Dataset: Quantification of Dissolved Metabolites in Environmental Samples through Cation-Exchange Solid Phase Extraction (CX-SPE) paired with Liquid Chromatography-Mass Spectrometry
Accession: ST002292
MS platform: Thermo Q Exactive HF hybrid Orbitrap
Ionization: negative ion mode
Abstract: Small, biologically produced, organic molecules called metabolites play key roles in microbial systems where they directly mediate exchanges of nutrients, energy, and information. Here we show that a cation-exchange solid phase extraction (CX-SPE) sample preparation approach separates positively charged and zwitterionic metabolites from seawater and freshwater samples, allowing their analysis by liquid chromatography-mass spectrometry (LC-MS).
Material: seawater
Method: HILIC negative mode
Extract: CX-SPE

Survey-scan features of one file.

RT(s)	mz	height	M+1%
377	108.039	6.0e4	-
377	147.030	5.8e4	-
377	176.057	5.3e4	-
377	93.045	5.1e4	-
377	193.073	4.4e4	-
377	183.983	4.2e4	-
378	386.183	3.5e4	-
379	101.060	1.7e5	-
379	61.116	1.0e5	-
379	229.063	6.5e4	-
380	140.986	2.1e5	-
380	61.017	1.3e5	-
382	193.050	5.3e4	-
383	159.067	2.9e5	-
383	124.051	2.8e5	-
383	66.009	2.8e5	-
383	95.024	2.7e5	-
383	147.067	2.7e5	-
383	186.078	2.4e5	-
383	111.055	2.2e5	-
383	96.056	2.1e5	-
383	138.067	2.0e5	-
383	175.062	1.9e5	-
383	177.078	1.9e5	-
383	108.056	1.9e5	-
383	107.024	1.9e5	-
383	108.019	1.8e5	-
383	65.997	1.8e5	-
383	162.078	1.6e5	-
383	189.078	1.6e5	-
383	149.046	1.6e5	-
383	134.071	1.6e5	-
383	116.024	1.5e5	-
383	67.029	1.4e5	-
383	121.040	1.4e5	-
383	161.083	1.1e5	-
383	69.008	1.1e5	-
383	190.073	1.1e5	-
383	94.040	1.1e5	-
383	160.062	1.0e5	-
383	200.094	1.0e5	-
383	125.035	9.2e4	-
383	135.055	9.1e4	-
383	76.987	8.6e4	-
383	84.019	8.1e4	-
383	119.024	6.9e4	-
383	135.030	6.9e4	-
383	123.019	5.6e4	-
383	139.051	5.5e4	-
383	200.057	5.4e4	-
383	84.027	5.3e4	-
383	149.083	5.3e4	-
383	155.035	5.3e4	-
383	189.089	5.2e4	-
383	237.090	4.7e4	-
383	255.101	4.6e4	-
383	225.077	4.4e4	-
386	61.116	1.4e5	-
386	61.027	6.9e4	-
386	143.071	6.0e4	-
386	158.126	4.6e4	-
386	138.030	3.8e4	-
387	98.035	6.0e4	-
387	165.041	5.2e4	-
388	119.946	3.5e4	-
389	243.100	4.2e4	-
389	179.057	3.7e4	-
393	143.034	9.4e4	-
394	61.001	2.1e5	-
394	139.998	7.9e4	-
395	90.009	1.6e5	-
395	150.030	3.9e4	-
395	212.131	6.2e4	-
395	201.001	6.0e4	-
395	61.005	5.5e4	-
396	73.028	1.8e5	-
396	257.240	4.5e4	-
396	181.992	3.7e4	-
396	116.034	3.5e4	-
398	191.009	1.2e5	-
398	211.998	9.7e4	-
398	373.968	8.6e4	-
398	389.047	6.3e4	-
398	171.831	5.2e4	-
398	138.030	4.3e4	-
398	164.082	3.8e4	-
398	118.029	3.7e4	-
399	221.984	2.4e5	-
399	411.091	1.7e5	-
399	156.066	7.5e4	-
399	261.977	5.7e4	-
399	284.981	5.1e4	-
399	78.973	5.0e4	-
400	312.172	4.3e4	-
402	119.034	9.1e4	-
402	61.027	6.1e4	-
402	136.039	4.5e4	-
402	126.904	4.4e4	-
403	188.004	8.9e4	-
403	61.027	6.8e4	-
